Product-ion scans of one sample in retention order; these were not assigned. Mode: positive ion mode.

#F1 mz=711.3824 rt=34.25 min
264.205,1914; 309.206,1661; 441.326,1396; 525.381,1176; 530.506,1250; 549.897,1158; 590.420,2756; 591.685,1882; 612.890,2553; 613.575,5849; 614.255,1305; 625.738,3681; 653.186,9999; 655.402,2207; 666.050,4411; 666.684,1158; 668.692,1694; 699.386,1230

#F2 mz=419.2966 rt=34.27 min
127.023,765; 148.978,203; 170.024,897; 206.035,238; 207.971,2395; 212.203,349; 214.185,309; 265.258,282; 275.021,1387; 278.195,402; 293.080,458; 334.118,170; 335.140,415; 336.231,5331; 374.404,175; 401.269,1378; 402.249,9999; 403.338,290

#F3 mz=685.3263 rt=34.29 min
233.005,859; 295.135,491; 341.053,2313; 342.098,567; 353.215,550; 355.143,1138; 356.072,1307; 429.169,7597; 430.053,9999; 455.193,758; 544.705,530; 565.624,535; 587.545,973; 597.256,546; 611.205,480; 640.387,921; 666.842,1691; 668.212,3911

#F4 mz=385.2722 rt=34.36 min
91.095,7436; 117.006,5454; 121.058,7157; 129.053,5605; 131.059,9999; 133.058,8510; 135.100,5248; 145.090,7651; 147.107,7221; 159.061,5947; 169.046,6445; 173.101,6508; 181.110,6415; 185.102,5380; 187.141,5615; 201.083,5361; 223.173,6699; 367.338,7485

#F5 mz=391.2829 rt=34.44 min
71.089,852; 113.135,2842; 148.960,9789; 166.961,1898; 233.134,109; 251.014,100; 260.268,335; 261.146,2182; 275.173,175; 279.083,9999; 331.298,157; 346.197,125; 373.297,486; 374.347,139

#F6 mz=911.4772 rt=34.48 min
124.937,253; 142.948,104; 176.992,347; 198.974,132; 373.210,321; 385.272,50; 407.255,77; 509.203,3877; 527.213,2573; 561.257,143; 583.239,349; 911.479,9999

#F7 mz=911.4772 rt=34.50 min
509.211,9999; 510.203,1479; 527.226,410; 561.326,144; 893.489,241

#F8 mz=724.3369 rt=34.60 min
339.223,455; 477.827,482; 534.328,484; 538.585,652; 580.624,734; 583.750,546; 603.501,903; 604.808,562; 625.573,9999; 626.522,3232; 627.151,552; 666.550,571; 678.551,731; 679.712,839; 683.331,1633; 706.038,1980; 706.763,1047; 707.454,1041

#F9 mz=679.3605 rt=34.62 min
182.016,811; 314.245,766; 323.138,996; 341.304,1145; 455.196,787; 461.508,736; 491.355,724; 528.307,743; 561.877,1458; 581.460,1440; 587.589,1205; 605.658,1281; 619.644,738; 644.633,913; 649.037,1000; 660.444,4018; 661.443,9999; 662.493,2534

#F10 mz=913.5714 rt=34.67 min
91.054,392; 119.085,480; 124.937,1509; 176.992,1539; 198.973,655; 373.211,516; 374.212,518; 385.273,1951; 386.275,1665; 509.203,6205; 510.206,9999; 511.208,5914; 527.213,3014; 528.216,5378; 529.220,3606; 562.248,426; 584.247,569; 585.250,702

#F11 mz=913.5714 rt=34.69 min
385.219,5699; 386.212,5340; 509.192,6980; 510.187,9999; 511.174,5034; 512.252,557; 527.663,164; 528.483,315; 529.283,251; 696.556,228; 826.582,811; 827.441,164; 828.508,556; 850.531,317; 856.496,235; 868.559,973; 894.499,190; 895.488,894

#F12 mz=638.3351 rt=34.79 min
179.168,148; 336.873,285; 354.262,261; 378.112,285; 385.818,166; 393.032,280; 432.117,209; 526.391,254; 564.346,605; 580.283,423; 581.662,1050; 582.304,9999; 583.540,806; 594.019,223; 619.515,637

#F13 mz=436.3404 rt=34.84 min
98.984,9999; 119.845,440; 128.954,507; 147.933,473; 149.023,2308; 154.122,2346; 155.126,1053; 155.897,591; 171.149,2456; 172.153,959; 210.949,1551; 212.948,781; 251.045,652; 294.036,475; 323.215,443; 423.110,483; 425.230,514

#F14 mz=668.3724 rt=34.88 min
223.051,336; 272.209,386; 279.114,459; 280.118,540; 335.176,322; 336.180,495; 337.183,330; 434.157,437; 435.159,367; 454.125,525; 455.128,541; 509.185,345; 510.188,1810; 511.191,2917; 566.250,316; 567.254,928; 622.313,1171; 623.315,9999

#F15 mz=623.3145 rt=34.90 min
147.117,1861; 148.120,1184; 223.051,370; 239.046,349; 244.997,1610; 246.000,544; 247.002,380; 296.112,313; 321.029,656; 322.032,526; 323.033,281; 377.091,776; 378.094,1121; 379.097,721; 433.153,1930; 434.157,4775; 435.159,4262; 623.316,9999

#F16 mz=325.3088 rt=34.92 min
95.085,1722; 97.101,1093; 103.075,312; 109.101,1322; 111.117,501; 123.117,1011; 135.117,234; 137.132,413; 139.111,227; 149.132,213; 151.148,216; 153.127,197; 233.225,244; 235.241,314; 251.236,244; 253.252,1833; 271.262,9868; 325.306,9999

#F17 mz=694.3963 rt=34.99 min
141.089,1968; 309.059,1233; 341.016,2968; 348.111,2848; 438.202,9999; 570.643,4788; 582.602,4160; 622.406,1242; 634.423,1651; 635.559,6262; 638.371,8148; 677.051,3571

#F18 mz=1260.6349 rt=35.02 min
661.984,410; 858.318,809; 950.680,9999; 951.924,1041; 992.407,290; 1053.658,247; 1093.910,552; 1098.654,377; 1137.922,412; 1162.823,368; 1172.354,392; 1175.368,600; 1196.830,287; 1224.086,520; 1233.090,565; 1237.796,599; 1238.570,687; 1242.286,299

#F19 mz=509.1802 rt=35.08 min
223.016,1306; 241.044,150; 279.087,850; 297.107,182; 397.074,518; 453.117,9999; 509.176,1144

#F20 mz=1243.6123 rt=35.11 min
510.319,348; 566.203,765; 621.378,5161; 622.378,9999; 623.349,3772; 624.021,505; 735.696,276; 1011.531,515; 1074.903,204

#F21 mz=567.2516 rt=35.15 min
215.052,329; 271.223,420; 272.188,481; 273.160,586; 279.058,401; 280.141,292; 335.196,492; 336.213,1061; 337.181,1153; 377.085,496; 378.154,568; 379.082,486; 398.043,263; 454.017,488; 455.010,441; 509.728,546; 510.515,3342; 511.171,9999

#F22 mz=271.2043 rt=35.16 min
119.025,171; 121.132,1247; 131.092,268; 144.960,758; 159.144,3625; 173.101,328; 187.191,242; 197.093,213; 215.163,9999; 253.296,352

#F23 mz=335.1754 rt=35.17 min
158.919,139; 193.086,638; 197.200,339; 204.985,205; 213.124,875; 215.157,558; 222.997,1426; 225.014,147; 243.116,3691; 249.215,316; 253.216,165; 269.168,154; 271.171,3706; 277.177,864; 279.046,9999; 281.239,949; 283.048,252; 317.146,125

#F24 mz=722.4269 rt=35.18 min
402.076,3740; 469.340,2609; 532.281,5420; 581.546,5792; 586.613,9999; 612.131,1612; 660.494,5524

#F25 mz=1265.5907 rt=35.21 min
643.259,6474; 644.295,9999; 645.328,4731; 863.159,135; 1129.404,135

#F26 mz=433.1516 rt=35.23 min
143.064,159; 147.161,114; 159.088,199; 189.056,246; 192.992,161; 215.054,994; 223.103,1074; 225.075,108; 227.016,388; 241.035,180; 244.926,1697; 279.095,2348; 301.238,102; 320.995,4543; 377.018,9999; 378.157,392

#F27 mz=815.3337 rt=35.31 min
465.209,2321; 487.302,3069; 496.294,3604; 505.144,4563; 531.524,2234; 593.907,1020; 630.543,9999; 674.631,1320; 728.869,9367

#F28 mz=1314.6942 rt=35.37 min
299.340,3286; 436.202,2807; 503.295,2788; 599.344,6862; 694.286,4415; 834.690,3958; 957.780,3568; 1195.334,644; 1229.232,2099; 1250.987,6433; 1270.613,9999; 1272.144,1434; 1272.809,2911; 1284.487,4311; 1296.487,2924

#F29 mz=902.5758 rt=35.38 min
303.012,637; 372.930,806; 501.309,978; 519.293,1081; 575.227,2077; 611.096,660; 619.071,732; 685.614,751; 782.723,2795; 785.340,1042; 815.506,9999; 816.545,5297; 818.035,1117; 857.452,4135; 877.525,1202; 882.966,1108; 884.936,2715; 886.192,754

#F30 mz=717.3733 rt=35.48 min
97.075,742; 161.097,612; 163.111,1865; 164.925,383; 177.091,776; 217.158,2350; 219.173,9999; 222.932,408; 225.268,429; 298.087,418; 355.021,416; 363.000,530; 504.008,452

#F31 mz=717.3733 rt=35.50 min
265.274,1667; 271.138,1469; 306.373,3546; 331.363,1853; 375.323,2992; 434.532,3731; 439.899,4293; 461.231,2240; 478.987,1907; 489.311,3773; 517.076,3253; 570.413,2748; 590.808,2490; 600.694,4578; 619.712,2167; 620.655,1388; 699.536,7024; 700.738,9999

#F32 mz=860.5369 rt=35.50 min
110.021,496; 120.965,1636; 125.000,710; 167.980,923; 184.047,493; 184.073,9999; 185.076,1074; 186.077,675; 207.997,4199; 367.004,430; 397.196,665; 465.232,648; 506.074,442; 628.652,425; 653.946,445; 726.619,448; 755.543,442; 773.503,493

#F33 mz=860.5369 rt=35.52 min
207.961,536; 508.356,700; 509.218,562; 510.376,427; 526.282,614; 576.541,748; 650.356,466; 675.569,2529; 683.393,582; 688.654,570; 774.397,664; 801.727,529; 803.361,1050; 804.599,2010; 817.583,685; 841.085,575; 842.641,2671; 860.534,9999

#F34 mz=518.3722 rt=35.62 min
305.130,160; 361.192,6982; 417.254,9999; 473.317,4487

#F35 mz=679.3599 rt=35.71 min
241.019,1399; 347.259,1081; 383.282,1075; 410.318,1395; 413.231,1001; 423.460,1106; 459.205,1359; 471.444,1261; 505.440,1490; 573.308,837; 603.639,1027; 610.608,1002; 615.602,1560; 622.994,1172; 632.304,1010; 652.460,754; 661.401,9999; 662.329,2351

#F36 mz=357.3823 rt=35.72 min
109.017,2142; 115.072,4334; 125.146,3999; 145.082,1991; 189.147,2490; 217.080,2275; 227.034,8953; 245.113,9999; 247.099,3443; 254.804,3854; 271.997,1706; 301.347,5931; 311.367,2528; 312.326,3720; 321.099,3618; 327.077,4568; 339.293,1628; 348.383,7323

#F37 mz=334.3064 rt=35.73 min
97.089,1637; 101.124,2691; 123.112,1319; 149.126,749; 152.081,1407; 155.079,1583; 165.104,2361; 169.088,4716; 181.199,2200; 261.024,2711; 267.237,3031; 274.233,2706; 275.872,9999; 290.058,8520; 299.369,1283; 316.089,4524; 317.146,4701

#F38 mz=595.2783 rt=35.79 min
239.164,2666; 294.975,244; 321.968,2492; 363.105,482; 449.456,292; 505.603,331; 509.730,319; 510.373,529; 523.461,375; 531.543,543; 534.472,311; 539.129,6352; 540.198,507; 549.438,683; 576.473,618; 578.121,9999; 585.389,394; 586.056,454

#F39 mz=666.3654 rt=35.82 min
213.163,144; 215.143,312; 223.051,435; 241.194,108; 243.173,115; 271.205,774; 279.114,936; 335.176,1062; 433.153,616; 453.122,835; 509.184,4189; 565.247,1276; 621.309,9999

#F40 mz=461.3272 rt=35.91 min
170.033,207; 179.032,147; 191.059,151; 206.007,521; 207.998,832; 220.053,155; 266.300,180; 322.277,3501; 360.193,784; 378.257,2381; 408.341,231; 443.322,7607; 444.273,9999; 445.263,626

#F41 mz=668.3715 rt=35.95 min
223.051,251; 271.204,253; 272.208,315; 279.114,357; 280.116,428; 335.175,251; 336.179,456; 337.182,381; 435.159,261; 454.125,383; 455.127,416; 509.184,313; 510.187,1626; 511.190,2544; 566.249,337; 567.252,1035; 622.312,1060; 623.314,9999

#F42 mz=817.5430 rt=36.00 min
219.067,548; 459.491,114; 575.557,362; 576.262,6396; 621.486,175; 632.220,9999; 633.083,206; 633.928,186; 687.064,120; 688.429,2350; 689.184,115; 732.854,212; 755.365,118; 756.055,202; 774.663,219; 781.585,172; 799.629,659; 800.646,343

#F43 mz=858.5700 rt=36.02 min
184.059,186; 207.930,1100; 402.287,141; 500.305,300; 504.240,127; 574.280,207; 651.651,1940; 673.521,9999; 691.664,555; 760.608,1180; 770.370,137; 771.493,5615; 772.685,155; 799.989,147; 815.530,221; 822.632,133; 831.628,138; 840.697,1005

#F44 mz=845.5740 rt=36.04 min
102.007,278; 163.111,1656; 184.073,1359; 219.174,9999; 267.779,247; 335.008,271; 335.109,348; 415.097,285; 516.249,282; 519.608,332; 549.397,260; 625.616,362; 662.483,618; 699.799,315; 744.568,359; 831.227,305

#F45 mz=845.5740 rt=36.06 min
219.149,1316; 538.460,778; 576.321,9999; 632.290,7328; 642.684,354; 660.640,3122; 673.622,383; 688.426,852; 721.554,533; 758.525,521; 760.747,598; 782.794,425; 785.548,544; 786.519,4401; 787.706,436; 802.493,1730; 810.246,356; 827.584,2546

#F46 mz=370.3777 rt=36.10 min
106.068,811; 123.106,551; 195.093,570; 198.088,512; 282.181,1695; 285.041,1056; 309.274,1039; 310.259,906; 311.948,539; 325.361,2082; 326.060,513; 327.173,1230; 328.152,2863; 328.958,516; 334.264,827; 338.390,572; 352.351,9999; 353.143,3828

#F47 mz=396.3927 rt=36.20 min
122.101,1232; 186.206,1683; 223.094,9999; 229.277,2291; 241.012,1870; 256.070,1588; 267.260,1102; 276.039,947; 310.945,4565; 312.104,1036; 320.741,1304; 322.125,1706; 336.258,3003; 340.284,1915; 351.151,1654; 352.722,2834; 354.704,2091; 378.142,4387

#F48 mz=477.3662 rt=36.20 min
128.113,787; 128.953,2281; 235.080,4047; 236.042,719; 236.081,705; 253.121,859; 266.918,726; 352.808,902; 378.264,888; 405.332,1088; 421.207,878; 455.816,758; 459.330,9999

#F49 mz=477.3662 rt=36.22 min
226.037,189; 235.054,505; 253.296,206; 341.242,254; 371.159,280; 375.402,223; 387.045,235; 393.097,358; 421.234,560; 432.344,188; 434.365,174; 435.530,274; 441.489,267; 445.380,305; 449.533,290; 458.269,285; 459.342,9999; 460.449,3026

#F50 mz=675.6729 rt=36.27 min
281.201,4013; 321.228,1872; 338.382,8628; 353.371,2362; 383.247,1872; 419.198,2667; 423.200,2911; 448.240,1838; 469.185,2642; 524.175,2185; 590.093,8845; 596.929,2362; 619.133,6805; 639.292,2504; 643.459,5913; 645.342,3653; 657.402,9999; 658.415,4954

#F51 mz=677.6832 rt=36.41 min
243.176,142; 304.363,156; 322.350,347; 323.175,157; 338.410,6186; 339.312,9999; 340.286,5580; 341.352,298; 435.313,128; 436.215,249; 492.379,113; 592.508,520; 618.619,139; 619.608,130; 621.327,328; 659.446,619; 660.458,305; 665.938,437

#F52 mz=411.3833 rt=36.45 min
109.038,6625; 127.057,1826; 216.965,2802; 263.965,716; 289.212,1240; 308.049,771; 323.118,1457; 325.814,2221; 331.799,2131; 333.280,1500; 337.213,1681; 353.080,1034; 355.361,1866; 366.194,895; 368.970,4157; 383.468,983; 384.332,714; 393.265,9999

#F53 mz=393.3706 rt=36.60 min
109.062,9999; 125.004,172; 149.008,269; 150.124,162; 154.993,409; 249.244,262; 267.323,1136; 280.101,399; 283.171,271; 308.834,155; 322.226,153; 335.037,521; 337.037,828; 338.191,377; 347.372,214; 357.298,635; 376.285,444; 384.371,244

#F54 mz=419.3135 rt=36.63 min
71.047,518; 113.110,655; 127.003,6059; 141.112,991; 148.962,391; 166.958,116; 261.047,1623; 265.247,122; 275.015,9999; 279.081,392; 289.099,1603; 293.187,1761; 307.259,299; 401.306,265; 402.394,117

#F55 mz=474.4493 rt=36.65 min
95.085,410; 97.101,432; 109.101,353; 128.953,546; 170.097,461; 179.062,1079; 206.072,3423; 208.087,1144; 220.087,816; 233.083,1621; 330.245,857; 336.325,5952; 362.192,623; 374.260,1323; 392.270,9999; 443.315,497; 457.333,3696; 458.317,6459

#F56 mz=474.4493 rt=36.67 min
183.935,329; 208.130,897; 220.130,383; 330.182,428; 336.321,2362; 362.307,323; 374.324,318; 391.858,330; 411.373,1263; 418.186,1330; 422.391,558; 428.193,320; 429.439,824; 438.235,582; 443.339,1593; 456.241,2461; 457.305,9999; 458.375,9081

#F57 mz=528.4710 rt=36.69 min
339.370,680; 381.213,1017; 387.475,541; 423.463,1258; 443.069,1363; 455.348,694; 463.390,690; 465.307,1444; 468.496,835; 470.195,4050; 472.287,482; 483.418,4592; 501.344,776; 508.663,788; 510.319,5175; 511.372,9999; 512.075,476; 520.022,1352

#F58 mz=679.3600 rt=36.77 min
184.065,1269; 394.123,993; 400.815,916; 401.652,1634; 410.337,1404; 439.415,1245; 458.364,1806; 475.505,4128; 487.558,904; 520.461,1481; 561.205,4476; 578.303,1115; 591.245,2205; 593.943,1242; 607.519,1611; 636.319,1538; 661.398,9999; 662.490,1675

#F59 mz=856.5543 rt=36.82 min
120.968,781; 184.073,3884; 186.814,550; 207.997,4326; 260.987,578; 325.876,599; 369.181,604; 392.173,935; 455.800,680; 461.463,586; 463.227,1355; 465.234,1066; 472.382,601; 671.497,1467; 758.425,9008; 769.474,9999; 829.497,657; 846.812,760

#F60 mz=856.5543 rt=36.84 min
443.527,575; 463.350,398; 466.405,411; 649.609,409; 671.543,1573; 672.844,283; 717.709,369; 719.700,488; 758.527,4062; 767.438,279; 769.536,9999; 770.606,737; 797.683,861; 798.603,292; 799.392,776; 800.477,728; 810.329,429; 838.968,1036

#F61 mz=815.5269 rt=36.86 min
223.120,2427; 429.215,2700; 465.380,4062; 501.124,2076; 507.281,3894; 530.551,3008; 531.262,3581; 630.421,1998; 667.636,2785; 674.673,5134; 685.398,2340; 717.760,9999; 728.485,5226; 730.747,2088; 756.514,4571; 757.561,2929; 772.645,8029; 797.581,3570

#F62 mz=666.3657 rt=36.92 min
213.163,164; 215.142,366; 223.051,456; 243.173,137; 271.205,825; 279.114,965; 335.176,1070; 433.153,688; 453.121,774; 509.184,4067; 565.246,1286; 621.309,9999

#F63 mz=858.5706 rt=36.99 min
91.054,247; 110.021,484; 115.127,147; 119.086,161; 120.966,2014; 131.086,191; 184.073,906; 207.997,9999; 422.797,156; 477.087,157; 487.217,417; 509.203,1765; 531.182,428; 549.192,532; 651.532,1739; 673.514,3669; 760.428,899; 771.485,622

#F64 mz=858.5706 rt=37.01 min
207.907,1069; 500.308,243; 509.174,2763; 531.248,197; 549.255,265; 651.765,1595; 652.968,191; 673.503,9999; 676.366,195; 691.588,421; 717.762,197; 718.570,439; 760.546,2304; 771.574,6806; 799.491,648; 800.363,257; 840.274,281; 841.325,316

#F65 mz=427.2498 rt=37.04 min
111.044,674; 194.995,1763; 196.975,622; 197.011,1095; 210.990,2014; 213.006,985; 214.985,666; 229.001,2705; 247.063,857; 263.058,1701; 265.073,2445; 279.053,1230; 279.089,1476; 281.068,1650; 295.084,770; 297.063,1039; 347.151,694; 427.250,9999

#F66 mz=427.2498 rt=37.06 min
111.080,422; 128.962,1611; 141.181,257; 165.002,388; 178.950,4050; 195.053,326; 246.996,6850; 261.040,7118; 263.122,454; 269.140,9999; 287.189,2456; 329.080,7138; 343.107,396; 345.177,397; 347.192,351; 409.432,676; 410.372,274; 411.198,253

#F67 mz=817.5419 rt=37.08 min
308.142,2011; 457.268,6058; 481.184,9999; 551.863,2442; 623.461,1649; 632.673,5131; 676.382,1696; 694.536,3092; 719.654,5417; 730.270,1778; 731.464,1971; 758.670,3767; 785.663,1569; 788.110,1608; 790.477,1721; 795.812,2818; 799.675,4934; 808.604,3099

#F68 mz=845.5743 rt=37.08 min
121.101,430; 122.128,411; 163.111,3071; 179.106,4731; 184.073,1191; 219.174,9999; 282.089,419; 296.007,488; 301.334,406; 323.743,362; 334.049,358; 346.177,902; 426.725,442; 498.219,492; 662.481,632; 690.592,501; 762.272,475; 764.099,501

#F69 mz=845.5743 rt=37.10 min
179.081,1222; 219.135,1553; 470.221,2632; 526.412,1141; 576.298,498; 581.713,579; 582.433,558; 632.324,3449; 660.679,1373; 688.402,9999; 744.442,408; 760.586,246; 785.389,265; 786.525,1000; 800.562,384; 802.499,395; 827.712,788; 828.571,375

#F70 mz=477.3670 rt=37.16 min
231.283,520; 291.096,795; 305.231,1365; 312.109,516; 342.144,713; 378.307,1909; 388.336,1518; 395.374,518; 405.267,564; 415.232,892; 418.404,574; 419.932,706; 432.263,1922; 435.139,786; 443.287,597; 445.424,2011; 459.257,9999; 460.325,4341

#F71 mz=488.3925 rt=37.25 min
179.062,1039; 204.057,678; 206.073,2218; 207.076,1357; 208.088,1302; 209.091,471; 220.090,619; 233.083,1041; 234.086,832; 348.325,2443; 349.329,4377; 387.262,1714; 404.271,2963; 405.274,9999; 435.345,587; 469.339,553; 470.338,7770; 471.321,8528

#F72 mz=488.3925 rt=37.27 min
170.037,171; 208.110,527; 209.111,259; 210.102,268; 222.043,182; 292.300,228; 348.317,2104; 349.414,2046; 387.280,458; 388.269,374; 404.358,377; 405.226,1069; 406.248,1230; 425.331,197; 469.317,818; 470.364,4702; 471.378,9999; 472.323,4519

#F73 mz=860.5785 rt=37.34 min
207.990,2369; 509.218,4779; 510.310,3994; 511.571,815; 590.302,934; 653.662,1111; 673.644,953; 674.634,1149; 675.540,9470; 719.512,832; 762.633,2374; 773.569,9999; 775.373,1368; 801.444,2747; 815.592,1681; 817.533,4976; 842.644,2589; 843.698,1806

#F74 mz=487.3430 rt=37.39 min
170.171,151; 206.000,376; 207.998,494; 233.041,179; 292.299,203; 348.336,2727; 349.407,381; 386.257,724; 387.265,170; 404.262,2186; 405.276,334; 431.335,251; 434.495,140; 469.364,6161; 470.334,9999; 471.310,1857

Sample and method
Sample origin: Mus musculus
Mass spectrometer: LTQ Orbitrap Velos
Time: 1 days
Material: brain cortex
Strain: C57BL/6J
Method: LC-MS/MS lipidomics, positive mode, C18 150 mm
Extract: MPLEx chloroform/methanol, lipid phase
Treatment: mock (PBS)
Study: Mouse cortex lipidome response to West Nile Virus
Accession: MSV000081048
